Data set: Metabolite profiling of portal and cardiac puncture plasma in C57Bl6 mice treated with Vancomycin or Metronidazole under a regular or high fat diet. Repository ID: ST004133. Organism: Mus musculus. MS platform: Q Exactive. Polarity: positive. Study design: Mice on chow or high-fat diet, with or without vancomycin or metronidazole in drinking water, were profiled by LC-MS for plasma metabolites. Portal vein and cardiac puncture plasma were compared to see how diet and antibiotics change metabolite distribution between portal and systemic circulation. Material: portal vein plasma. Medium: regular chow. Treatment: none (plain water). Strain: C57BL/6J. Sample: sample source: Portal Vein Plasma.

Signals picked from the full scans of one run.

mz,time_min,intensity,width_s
172.096,2.91,5.4e5,12
713.060,2.91,5.0e5,52
137.070,2.91,4.3e5,10
340.045,2.91,3.9e5,52
337.173,2.91,3.5e5,19
442.334,2.91,2.8e5,20
210.111,2.91,2.5e5,14
160.096,2.92,4.7e5,26
158.080,2.93,5.0e5,12
76.272,2.97,4.5e5,2
156.065,2.97,2.1e5,16
179.127,2.98,7.6e5,18
114.037,2.98,4.9e5,9
76.272,2.98,4.7e5,9
76.271,2.98,3.1e5,2
91.021,3.03,2.5e5,11
499.054,3.04,1.9e5,52
355.260,3.05,2.6e6,18
374.274,3.05,1.0e6,19
404.261,3.05,2.9e5,17
133.049,3.06,3.4e5,20
391.281,3.08,6.8e5,21
347.121,3.10,6.6e5,16
454.350,3.11,4.4e5,17
130.060,3.11,2.6e5,14
160.132,3.11,2.5e5,15
203.076,3.11,2.0e5,15
230.137,3.12,3.0e5,13
130.086,3.13,2.7e5,15
269.184,3.14,1.7e6,16
212.163,3.14,8.0e5,17
131.117,3.14,7.3e5,16
208.096,3.14,3.3e5,11
286.210,3.15,2.9e6,17
251.101,3.15,1.9e6,10
111.055,3.15,2.0e5,11
688.469,3.16,1.8e6,26
287.214,3.16,4.3e5,17
431.274,3.16,4.0e5,19
428.325,3.16,5.8e5,18
86.096,3.17,4.0e5,5
178.052,3.17,2.6e5,8
194.047,3.17,1.3e6,7
130.049,3.18,6.9e5,7
144.065,3.18,2.4e5,8
86.096,3.19,3.6e5,2
219.075,3.20,3.4e5,34
162.054,3.20,2.1e5,11
668.453,3.21,4.9e5,22
731.521,3.21,8.1e5,17
76.272,3.21,7.6e5,19
76.271,3.21,5.2e5,18
708.445,3.21,4.0e5,15
76.384,3.21,2.7e5,23
146.080,3.22,5.9e5,14
685.168,3.22,1.3e6,17
669.456,3.23,1.9e5,18
223.153,3.23,1.3e6,22
686.171,3.23,5.1e5,18
687.166,3.23,4.7e5,17
331.268,3.23,3.4e5,16
689.472,3.23,3.3e5,24
732.522,3.23,3.3e5,11
292.171,3.24,2.2e5,19
682.120,3.24,2.1e5,23
231.115,3.26,6.2e5,162
124.086,3.26,5.1e5,1
74.351,3.27,3.7e5,5
74.350,3.27,2.3e5,3
291.168,3.27,1.1e6,19
74.351,3.30,4.8e5,2
702.128,3.31,2.3e5,13
684.137,3.31,6.6e5,13
611.245,3.31,4.9e5,13
619.158,3.31,4.0e5,9
678.170,3.31,2.0e5,12
632.166,3.32,2.5e6,15
652.148,3.32,2.2e6,15
667.179,3.32,8.2e5,14
665.164,3.32,5.7e5,10
74.351,3.32,4.9e5,4
648.161,3.32,2.6e5,13
700.132,3.32,6.1e5,14
654.126,3.32,3.4e5,15
76.271,3.32,2.5e5,2
686.135,3.32,2.2e5,13
657.198,3.33,7.4e5,11
649.169,3.33,3.8e5,8
651.139,3.33,3.1e5,17
614.176,3.33,1.2e6,12
685.140,3.33,2.6e5,12
79.021,3.37,2.9e5,6
654.147,3.38,5.9e5,15
74.351,3.38,4.8e5,3
125.090,3.38,2.6e5,12
74.350,3.40,2.7e5,3
199.143,3.41,8.9e5,14
144.981,3.42,5.2e5,1
655.152,3.42,2.2e5,13
668.142,3.43,1.9e6,18
165.111,3.43,1.1e6,6
631.158,3.43,6.3e5,15
774.213,3.43,5.8e5,8
698.208,3.43,1.9e5,16
182.138,3.43,3.2e5,16
114.091,3.43,3.0e5,65
669.129,3.44,4.8e5,16
667.135,3.44,2.1e6,18
146.979,3.46,3.7e5,2
74.060,3.47,2.3e5,14
674.129,3.47,2.0e5,14
697.205,3.49,4.6e5,15
703.134,3.50,2.9e5,9
666.126,3.51,5.3e5,21
650.131,3.52,1.9e5,7
144.981,3.54,4.9e5,1
146.979,3.54,2.9e5,1
500.246,3.54,2.6e5,12
208.063,3.55,5.1e5,11
132.065,3.55,2.6e5,13
298.220,3.57,2.0e5,20
116.045,3.59,1.6e6,6
114.054,3.59,3.0e5,13
131.056,3.59,2.0e5,13
211.188,3.61,9.8e5,14
79.021,3.61,4.2e5,21
188.066,3.61,3.6e5,15
116.045,3.61,1.8e6,7
231.071,3.61,5.6e5,13
270.168,3.61,2.2e5,12
281.194,3.62,5.1e5,19
181.032,3.63,3.3e5,10
121.068,3.63,2.9e5,13
134.026,3.64,1.5e6,4
74.096,3.67,8.0e5,17
134.026,3.68,2.0e6,2
162.021,3.68,8.7e5,11
130.031,3.68,2.2e5,11
247.091,3.68,1.0e6,16
222.024,3.68,8.8e5,11
144.981,3.68,7.2e5,1
256.029,3.68,6.5e5,12
242.030,3.68,6.4e5,12
251.076,3.68,6.1e5,17
436.157,3.68,5.7e5,15
285.092,3.68,4.2e5,11
146.979,3.68,4.1e5,1
180.064,3.68,2.7e5,14
88.021,3.68,2.6e5,12
356.262,3.68,2.4e5,18
123.050,3.68,4.7e5,4
216.122,3.69,4.2e5,17
177.040,3.69,3.6e5,12
218.137,3.69,2.3e5,13
134.026,3.70,1.8e6,2
241.038,3.70,4.8e5,13
123.058,3.71,6.7e5,9
226.142,3.72,1.0e6,14
178.032,3.72,3.0e5,10
224.040,3.72,1.1e6,12
529.357,3.72,2.7e5,8
115.050,3.73,6.4e5,15
726.141,3.73,2.1e5,11
134.026,3.73,2.0e6,5
129.065,3.73,1.9e6,12
147.076,3.74,1.9e6,12
218.101,3.74,2.5e5,11
275.104,3.74,2.5e5,13
130.049,3.74,1.7e6,14
210.113,3.74,7.5e5,8
193.087,3.74,7.0e5,6
137.045,3.74,4.5e5,16
316.137,3.74,3.5e5,11
158.080,3.74,2.4e5,9
313.089,3.75,3.9e5,9
209.117,3.75,2.4e5,8
135.101,3.76,2.8e5,64
123.059,3.76,6.0e5,10
123.051,3.76,4.2e5,6
131.533,3.76,2.4e5,1
314.085,3.77,6.7e5,9
144.981,3.77,3.1e5,2
146.980,3.77,2.2e5,2
210.141,3.77,2.4e5,14
200.091,3.77,1.9e5,12
74.096,3.79,9.3e5,2
486.230,3.79,2.6e5,17
185.127,3.79,7.9e5,11
238.142,3.79,2.9e5,11
162.075,3.80,2.9e5,13
74.096,3.81,8.9e5,2
230.101,3.82,5.6e5,12
132.065,3.82,3.2e5,10
209.137,3.82,2.3e6,15
153.040,3.83,7.6e5,15
168.122,3.83,6.5e5,15
302.121,3.83,6.4e5,15
190.070,3.83,4.9e5,12
172.059,3.83,3.3e5,11
123.051,3.83,2.5e5,1
241.091,3.83,2.1e5,12
250.986,3.84,3.4e5,32
89.059,3.86,2.5e5,20
133.085,3.89,4.1e5,17
152.099,3.90,2.2e5,14
731.174,3.90,1.9e5,5
162.054,3.93,2.8e5,12
252.158,3.93,2.5e5,10
86.060,3.93,4.9e5,8
419.313,3.97,2.9e5,14
477.857,3.97,2.4e5,10
448.334,3.97,5.8e5,12
480.275,3.98,2.5e5,12
477.355,3.98,4.3e5,13
498.285,3.98,2.7e5,13
139.049,4.00,1.0e6,9
121.039,4.01,4.1e5,9
146.059,4.01,3.3e5,9
506.376,4.03,2.5e5,10
177.043,4.04,4.0e5,16
283.048,4.04,3.0e5,20
393.048,4.04,3.0e5,21
267.178,4.05,1.4e6,13
179.040,4.05,3.7e5,18
219.075,4.05,1.3e6,47
251.089,4.05,3.2e5,11
316.084,4.05,3.2e5,4
462.194,4.05,2.6e5,7
212.112,4.06,7.0e5,2
153.090,4.06,3.9e5,6
284.205,4.06,5.9e5,13
136.061,4.06,5.9e5,11
189.061,4.06,4.7e5,6
145.049,4.06,3.6e5,3
234.132,4.06,2.9e5,4
163.059,4.06,2.1e5,3
354.064,4.06,2.1e5,10
235.070,4.06,2.0e5,18
171.101,4.07,6.3e5,6
717.194,4.07,4.5e5,5
180.086,4.07,2.7e5,3
178.052,4.07,2.5e5,3
187.095,4.07,2.5e5,16
190.106,4.07,4.4e5,4
146.055,4.07,3.8e5,3
104.045,4.07,2.9e5,3
325.219,4.07,2.7e5,11
147.050,4.07,2.3e5,5
116.070,4.08,7.5e5,7
503.865,4.08,4.3e5,3
202.106,4.08,3.5e5,6
679.121,4.09,1.5e6,7
194.047,4.09,1.1e6,7
697.205,4.09,9.7e5,9
188.073,4.09,7.5e5,18
664.192,4.09,3.4e5,5
138.090,4.09,2.4e5,9
221.091,4.09,2.4e5,13
666.127,4.09,2.3e5,4
745.226,4.09,2.2e5,3
658.505,4.09,2.0e5,9
669.175,4.09,2.4e6,9
671.173,4.09,7.6e5,10
214.179,4.09,4.8e5,9
652.148,4.09,4.6e5,8
183.075,4.09,3.7e5,7
685.168,4.09,3.2e5,7
632.166,4.09,3.1e5,10
618.177,4.09,2.2e5,10
614.176,4.09,2.0e5,11
115.045,4.09,2.0e5,2
369.349,4.09,3.5e5,1
107.052,4.09,3.4e5,11
654.124,4.10,2.0e5,8
133.066,4.10,2.8e5,3
147.076,4.12,5.5e5,9
342.246,4.13,6.7e5,10
223.987,4.13,4.4e5,53
672.176,4.13,3.0e5,9
115.045,4.13,2.9e5,3
669.133,4.13,2.3e5,11
616.171,4.13,2.4e6,11
670.178,4.13,1.1e6,9
441.327,4.13,8.5e5,13
667.135,4.13,8.0e5,11
748.223,4.13,6.8e5,6
232.189,4.13,3.5e5,7
264.132,4.13,3.3e5,9
664.156,4.13,3.1e5,5
670.119,4.13,3.0e5,5
653.151,4.13,2.3e5,10
478.792,4.15,1.2e6,8
86.096,4.15,2.9e5,2
274.127,4.15,2.6e5,10
155.042,4.15,1.1e6,7
470.348,4.15,8.2e5,12
279.132,4.15,6.4e5,9
265.112,4.15,4.2e5,5
717.158,4.15,3.9e5,6
498.762,4.15,3.0e5,8
194.117,4.15,2.3e5,9
641.255,4.15,2.0e5,9
690.493,4.15,1.9e5,9
499.368,4.16,5.8e5,12
134.057,4.16,5.4e5,9
748.534,4.16,2.8e5,10
400.288,4.16,4.4e5,10
295.126,4.16,3.2e5,11
528.891,4.16,2.0e5,14
74.096,4.17,1.2e6,21
481.793,4.17,3.7e5,8
178.118,4.17,9.9e5,7
73.039,4.17,3.3e5,9
496.764,4.18,2.6e5,9
133.055,4.18,4.7e5,3
134.063,4.18,3.2e6,9
412.306,4.18,2.6e5,14
130.060,4.19,5.0e5,25
116.046,4.19,3.2e5,9
458.329,4.19,2.4e5,11
267.057,4.19,2.0e6,9
133.056,4.19,4.4e5,2
499.870,4.19,3.4e5,13
611.245,4.20,3.1e5,7
146.055,4.21,3.5e5,6
158.080,4.21,1.0e6,6
204.086,4.21,7.6e5,16
234.132,4.21,3.7e5,9
212.112,4.22,3.5e5,3
184.059,4.22,5.5e5,14
176.091,4.22,3.5e5,7
528.389,4.22,3.4e5,11
200.054,4.22,2.7e5,7
104.045,4.22,2.3e5,6
159.028,4.22,2.7e6,8
287.108,4.22,1.3e6,6
177.038,4.22,1.2e6,7
194.065,4.22,1.2e6,13
310.184,4.22,9.8e5,7
503.866,4.22,6.2e5,5
505.864,4.22,5.4e5,6
144.981,4.22,5.3e5,1
144.065,4.22,3.1e5,11
146.979,4.22,2.9e5,1
202.070,4.22,2.9e5,11
501.867,4.22,2.1e5,5
271.090,4.22,2.0e5,8
212.076,4.22,2.0e5,7
85.028,4.23,7.0e5,9
218.065,4.23,6.5e5,7
282.153,4.24,9.6e5,8
247.116,4.24,3.9e5,7
85.039,4.24,2.4e5,10
393.048,4.24,3.7e5,29
113.023,4.25,3.2e5,7
503.048,4.25,2.7e5,29
212.148,4.25,3.7e5,11
216.085,4.26,2.3e6,10
342.042,4.26,5.5e5,29
264.088,4.26,4.5e5,9
391.051,4.26,4.1e5,29
250.986,4.26,2.9e5,14
395.045,4.26,2.5e5,18
169.035,4.26,1.5e6,1
248.093,4.26,6.4e5,7
154.060,4.26,5.9e5,10
198.075,4.26,5.4e5,10
164.037,4.26,4.6e5,8
179.044,4.26,4.4e5,9
442.057,4.26,3.7e5,30
95.012,4.26,3.7e5,7
287.042,4.26,3.7e5,28
133.085,4.26,3.1e5,10
123.007,4.26,2.9e5,6
397.924,4.26,2.8e5,7
217.103,4.26,6.3e5,7
180.101,4.26,3.6e5,7
283.048,4.27,3.6e5,17
283.173,4.27,2.5e5,67
209.055,4.28,1.6e6,8
501.051,4.28,5.0e5,28
155.044,4.29,6.4e5,7
286.101,4.29,3.0e5,10
168.065,4.30,3.2e5,9
138.054,4.30,9.9e5,9
186.075,4.30,8.3e5,10
709.067,4.31,7.1e5,30
285.045,4.31,5.8e5,18
224.127,4.31,2.3e5,8
499.054,4.31,6.9e5,28
276.142,4.33,2.0e5,10
338.048,4.33,1.6e6,29
166.085,4.33,2.8e5,7
711.064,4.34,1.4e6,30
286.074,4.34,6.0e5,8
100.075,4.34,4.7e5,7
492.862,4.34,4.5e5,11
719.052,4.34,3.5e5,29
495.060,4.34,2.0e5,28
713.061,4.34,1.7e6,30
